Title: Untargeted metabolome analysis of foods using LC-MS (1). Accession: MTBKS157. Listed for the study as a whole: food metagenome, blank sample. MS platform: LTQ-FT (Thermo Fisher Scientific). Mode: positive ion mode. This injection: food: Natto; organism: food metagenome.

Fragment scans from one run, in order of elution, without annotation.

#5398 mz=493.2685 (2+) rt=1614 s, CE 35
(744.447 100)
(745.519 19)
(743.394 19)
(242.114 8)
(483.980 6)
(372.945 5)
(475.409 4)
(726.458 3)
(532.332 3)
(372.236 2)

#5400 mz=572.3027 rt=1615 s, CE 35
(331.190 100)
(554.344 71)
(555.356 8)
(359.269 7)
(313.221 5)
(358.191 3)
(426.410 2)

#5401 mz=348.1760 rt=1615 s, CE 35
(217.069 100)
(198.981 20)
(330.172 19)
(247.197 12)
(249.169 11)
(189.079 8)
(171.147 5)
(150.085 5)
(304.182 3)
(329.236 3)

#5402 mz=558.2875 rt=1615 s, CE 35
(358.249 100)
(540.412 6)
(541.313 5)
(341.276 4)
(340.257 3)
(212.079 2)

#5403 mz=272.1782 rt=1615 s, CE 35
(263.189 100)
(201.015 59)
(173.086 12)
(244.226 6)
(254.130 3)
(213.152 2)
(255.135 2)

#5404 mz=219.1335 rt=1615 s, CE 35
(201.029 100)
(173.018 74)
(131.996 41)

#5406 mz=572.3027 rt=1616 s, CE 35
(331.205 100)
(554.316 66)
(555.170 9)
(359.265 5)
(358.178 4)
(313.252 4)
(234.206 3)
(537.363 2)

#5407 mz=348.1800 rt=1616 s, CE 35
(217.071 100)
(199.077 23)
(330.308 21)
(247.116 14)
(249.221 12)
(189.032 7)
(171.118 6)
(149.947 4)
(304.187 4)

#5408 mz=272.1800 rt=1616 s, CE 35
(263.144 100)
(200.975 48)
(173.071 12)
(244.241 8)
(263.804 8)
(254.213 3)
(212.917 2)

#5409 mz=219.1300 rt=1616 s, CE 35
(201.023 100)
(173.054 75)
(132.043 38)

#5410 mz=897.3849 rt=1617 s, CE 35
(685.434 100)
(653.344 73)
(880.462 16)
(625.400 15)
(636.440 12)
(879.411 11)
(635.332 10)
(609.501 10)
(608.436 5)
(597.363 4)

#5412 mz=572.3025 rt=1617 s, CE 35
(331.179 100)
(554.318 65)
(555.338 8)
(359.295 6)
(358.144 3)
(313.151 3)

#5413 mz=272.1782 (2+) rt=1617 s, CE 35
(343.304 100)
(263.169 84)
(201.037 44)
(444.304 34)
(173.108 12)
(454.375 7)
(244.253 5)
(282.236 3)
(331.343 3)
(325.397 2)

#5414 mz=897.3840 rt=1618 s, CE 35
(685.378 100)
(653.323 81)
(880.434 18)
(625.447 16)
(635.406 13)
(636.407 11)
(609.369 10)
(879.457 8)
(608.175 8)
(382.235 3)

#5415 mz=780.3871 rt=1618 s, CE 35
(437.232 100)
(762.493 39)
(675.468 14)
(744.383 12)
(554.313 10)
(419.339 7)
(243.262 6)
(536.376 5)
(332.334 4)
(637.368 2)

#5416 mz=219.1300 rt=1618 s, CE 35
(201.010 100)
(173.102 77)
(131.970 42)

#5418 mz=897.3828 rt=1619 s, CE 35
(685.384 100)
(653.332 92)
(625.433 19)
(880.475 17)
(635.326 15)
(879.577 11)
(609.337 11)
(636.334 9)
(597.331 6)
(608.364 6)

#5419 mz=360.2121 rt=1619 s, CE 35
(213.011 100)
(350.844 22)
(185.035 15)
(227.039 14)
(342.330 9)
(148.073 5)
(199.151 4)
(341.679 4)
(343.289 3)
(147.006 3)

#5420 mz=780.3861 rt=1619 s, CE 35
(437.238 100)
(762.393 40)
(675.366 12)
(744.329 11)
(554.386 10)
(536.313 6)
(419.358 5)
(225.150 4)
(637.348 3)
(243.130 2)

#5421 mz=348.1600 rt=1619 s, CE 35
(217.077 100)
(199.070 32)
(247.140 21)
(330.220 20)
(249.279 9)
(171.031 9)
(189.094 6)
(150.047 5)
(304.238 5)
(329.329 3)

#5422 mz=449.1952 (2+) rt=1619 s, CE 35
(440.738 100)
(597.340 14)
(431.548 11)
(432.341 9)
(284.071 4)
(301.231 4)
(430.180 3)
(653.345 3)
(685.580 2)

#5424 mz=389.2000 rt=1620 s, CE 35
(371.277 100)
(372.183 33)
(257.244 16)
(275.271 15)
(274.273 9)
(256.240 8)
(258.232 8)
(240.065 7)
(290.185 7)
(212.204 6)

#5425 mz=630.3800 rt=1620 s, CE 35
(612.427 100)
(331.262 46)
(244.267 41)
(444.373 26)
(426.379 17)
(611.446 10)
(226.105 10)
(387.302 8)
(600.440 7)
(621.269 7)

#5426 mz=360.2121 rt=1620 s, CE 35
(350.843 100)
(213.090 56)
(341.946 29)
(226.987 16)
(185.087 11)
(235.162 8)
(343.245 7)
(315.122 4)
(228.996 4)
(254.264 4)

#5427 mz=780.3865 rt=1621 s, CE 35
(437.253 100)
(762.500 44)
(675.413 12)
(744.494 10)
(554.356 6)
(419.408 6)
(536.424 3)
(657.323 3)
(659.721 2)
(340.335 2)

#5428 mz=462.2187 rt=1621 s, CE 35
(331.118 100)
(444.298 89)
(426.185 31)
(334.229 30)
(313.155 22)
(158.940 19)
(316.084 12)
(186.943 8)
(174.961 8)
(318.229 8)

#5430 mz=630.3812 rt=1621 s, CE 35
(612.470 100)
(331.254 50)
(244.204 41)
(426.293 26)
(444.307 26)
(226.208 12)
(611.456 12)
(594.431 9)
(387.301 8)
(600.432 7)

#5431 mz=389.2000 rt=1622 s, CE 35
(371.272 100)
(372.195 32)
(257.188 19)
(275.220 13)
(370.392 12)
(258.274 7)
(274.233 6)
(256.215 6)
(240.067 5)
(290.253 5)

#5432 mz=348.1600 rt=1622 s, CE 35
(216.975 100)
(198.974 35)
(330.161 23)
(247.156 22)
(171.004 9)
(249.217 8)
(150.028 6)
(189.090 6)
(304.041 5)
(312.167 3)

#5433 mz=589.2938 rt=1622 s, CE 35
(458.297 100)
(571.356 8)
(572.312 7)
(441.301 7)
(361.298 6)
(476.404 5)
(570.363 3)
(386.329 2)

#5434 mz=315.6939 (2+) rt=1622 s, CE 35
(444.337 100)
(186.945 33)
(159.115 14)
(306.877 6)
(331.235 5)
(299.951 4)
(298.128 3)
(305.944 2)
(415.899 2)
(445.441 2)

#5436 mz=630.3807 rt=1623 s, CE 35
(612.538 100)
(331.266 67)
(244.253 58)
(444.390 45)
(226.145 20)
(426.465 18)
(611.491 17)
(600.547 15)
(387.304 12)
(594.314 11)

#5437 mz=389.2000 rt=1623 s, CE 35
(371.216 100)
(372.242 31)
(275.208 16)
(257.171 13)
(274.205 7)
(229.285 5)
(258.230 5)
(256.189 5)
(379.426 4)
(325.262 4)

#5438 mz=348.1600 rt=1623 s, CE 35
(216.995 100)
(199.002 38)
(247.182 25)
(330.340 23)
(329.739 10)
(171.128 9)
(150.041 8)
(304.116 8)
(189.082 7)
(249.188 6)

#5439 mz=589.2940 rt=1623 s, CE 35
(458.280 100)
(571.394 8)
(441.283 7)
(572.414 7)
(476.317 7)
(361.333 5)
(570.318 3)
(386.269 3)

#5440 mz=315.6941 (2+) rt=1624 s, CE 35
(444.320 100)
(187.045 32)
(159.022 14)
(306.485 4)
(331.325 4)

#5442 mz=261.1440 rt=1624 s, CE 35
(243.079 100)
(244.183 5)

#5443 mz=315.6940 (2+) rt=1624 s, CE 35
(444.337 100)
(187.039 37)
(159.030 17)
(331.198 5)
(306.932 4)
(306.179 2)

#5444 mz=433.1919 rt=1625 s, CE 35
(415.220 100)
(397.131 54)
(369.049 39)
(414.393 30)
(247.115 24)
(302.068 24)
(284.143 15)
(251.082 8)
(387.300 7)
(245.154 7)

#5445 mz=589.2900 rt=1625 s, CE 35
(458.277 100)
(571.416 8)
(572.475 8)
(441.298 7)
(476.358 6)
(361.361 5)
(570.430 3)
(580.811 2)

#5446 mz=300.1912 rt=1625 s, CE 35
(188.068 100)
(212.097 95)
(187.047 71)
(211.079 34)
(184.094 10)
(291.771 9)
(183.170 7)
(283.049 6)
(250.814 2)

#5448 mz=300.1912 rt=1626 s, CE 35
(187.056 100)
(211.096 66)
(183.151 11)
(282.144 3)

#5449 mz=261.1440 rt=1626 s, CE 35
(243.064 100)
(244.182 4)

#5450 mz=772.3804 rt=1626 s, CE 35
(754.453 100)
(643.435 46)
(530.336 10)
(625.424 9)
(496.297 7)
(755.482 6)
(513.401 5)
(597.436 4)
(416.279 3)
(653.303 2)

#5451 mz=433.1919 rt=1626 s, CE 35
(415.220 100)
(414.452 51)
(397.125 49)
(369.148 33)
(302.130 26)
(247.101 25)
(284.136 14)
(327.137 10)
(423.654 9)
(396.416 8)

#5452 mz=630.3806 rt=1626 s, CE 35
(612.461 100)
(331.250 72)
(244.243 64)
(613.463 53)
(444.333 39)
(226.173 22)
(426.290 22)
(332.368 14)
(600.479 13)
(387.197 12)

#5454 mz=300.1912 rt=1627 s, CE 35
(187.028 100)
(211.069 74)
(183.056 12)
(282.171 3)

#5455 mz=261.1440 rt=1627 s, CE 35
(243.093 100)
(244.137 3)

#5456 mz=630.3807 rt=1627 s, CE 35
(612.475 100)
(613.553 97)
(331.204 79)
(244.131 66)
(444.397 33)
(426.357 22)
(332.303 21)
(245.224 18)
(226.069 17)
(445.400 16)

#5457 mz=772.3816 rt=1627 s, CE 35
(754.466 100)
(643.451 49)
(625.408 11)
(753.583 11)
(530.342 9)
(513.450 8)
(496.445 7)
(755.558 6)
(597.420 4)
(635.291 3)

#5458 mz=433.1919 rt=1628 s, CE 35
(415.200 100)
(397.050 56)
(414.336 42)
(369.073 35)
(302.045 27)
(247.086 24)
(284.184 16)
(423.507 11)
(387.237 8)
(327.343 6)

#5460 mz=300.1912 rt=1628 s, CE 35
(187.054 100)
(210.977 75)
(183.058 12)

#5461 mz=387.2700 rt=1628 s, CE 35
(377.808 100)
(370.341 49)
(265.772 33)
(256.212 30)
(274.246 29)
(368.699 13)
(211.194 11)
(228.252 10)
(369.427 10)
(157.057 8)

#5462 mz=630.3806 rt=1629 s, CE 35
(612.497 100)
(331.250 82)
(244.136 79)
(613.494 64)
(444.331 40)
(426.376 28)
(226.091 24)
(332.371 16)
(387.270 15)
(445.380 15)

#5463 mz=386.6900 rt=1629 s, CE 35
(377.693 100)
(370.312 69)
(274.209 42)
(256.291 40)
(228.140 19)
(239.076 13)
(211.065 12)
(157.125 11)
(257.283 11)
(225.012 6)

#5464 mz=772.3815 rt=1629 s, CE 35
(754.448 100)
(643.533 45)
(625.506 11)
(530.421 8)
(513.336 7)
(755.479 7)
(496.336 5)
(597.359 3)
(736.449 3)

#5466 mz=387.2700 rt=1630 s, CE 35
(377.834 100)
(370.394 48)
(265.787 38)
(256.259 25)
(274.321 22)
(368.686 13)
(369.309 10)
(228.190 9)
(211.191 7)
(239.206 6)

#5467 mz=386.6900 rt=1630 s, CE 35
(377.675 100)
(370.298 66)
(274.295 40)
(256.208 34)
(228.141 14)
(211.167 11)
(257.264 9)
(239.197 7)
(157.044 7)
(196.986 7)

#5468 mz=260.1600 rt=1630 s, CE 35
(242.147 100)
(243.176 60)
(236.859 7)
(251.195 4)
(214.011 3)
(132.053 2)
(147.041 2)
(157.101 2)

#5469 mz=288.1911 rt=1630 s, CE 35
(213.014 100)
(279.065 4)
(170.987 4)
(185.128 4)
(265.244 2)
